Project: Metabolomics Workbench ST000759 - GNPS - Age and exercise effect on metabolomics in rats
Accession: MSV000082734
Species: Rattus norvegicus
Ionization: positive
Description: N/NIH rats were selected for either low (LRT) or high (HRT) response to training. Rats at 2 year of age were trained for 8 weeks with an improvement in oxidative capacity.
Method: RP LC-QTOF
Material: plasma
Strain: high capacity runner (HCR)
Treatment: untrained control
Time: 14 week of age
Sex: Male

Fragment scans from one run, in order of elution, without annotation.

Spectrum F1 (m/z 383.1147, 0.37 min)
High: 300.946,218.943,136.941 | Mid: 284.972,202.970 | Low: 120.967

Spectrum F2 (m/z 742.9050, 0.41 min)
High: 742.903 | Mid: 644.929,578.898,562.926,480.923,464.949,316.919,300.944,218.942 | Low: 546.953,398.924,382.950,284.972,136.940

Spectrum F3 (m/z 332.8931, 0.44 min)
High: 234.917,136.941 | Mid: 332.894 | Low: 176.874

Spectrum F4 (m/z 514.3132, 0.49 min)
High: 514.314 | Mid: 415.210,100.114 | Low: 512.679,281.138,135.081,119.087,83.088

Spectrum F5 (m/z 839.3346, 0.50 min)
High: 453.165 | Mid: 425.134 | Low: 839.333

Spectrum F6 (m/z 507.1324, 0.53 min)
High: 425.135 | Low: 507.132,447.242,409.170

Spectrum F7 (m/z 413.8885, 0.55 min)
High: 397.193,88.114 | Mid: 263.126,263.097,255.125,133.065,119.086,100.114 | Low: 399.180,353.874,353.206,209.081,135.077,81.033

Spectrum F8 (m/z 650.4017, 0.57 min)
High: 650.399 | Mid: 415.209,219.174 | Low: 454.167,453.163,437.193,432.240,387.171,295.114,281.134,236.169,236.135,203.142,119.086

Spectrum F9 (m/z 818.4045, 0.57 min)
High: 432.236,415.209 | Mid: 818.403,404.205,387.178 | Low: 281.138,267.123,135.081,119.086

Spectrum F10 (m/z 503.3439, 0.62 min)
High: 88.114 | Mid: 89.117

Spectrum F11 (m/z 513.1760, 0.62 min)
High: 513.179 | Mid: 453.159 | Low: 496.389,455.170,437.190,415.209,379.104,319.086,277.079,259.064,233.047,185.010,124.992,99.093

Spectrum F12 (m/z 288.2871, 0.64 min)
High: 288.289 | Mid: 253.216 | Low: 271.228,235.205,217.194,214.252,207.213,149.060,127.118,120.102,95.087,81.071,58.069,57.074
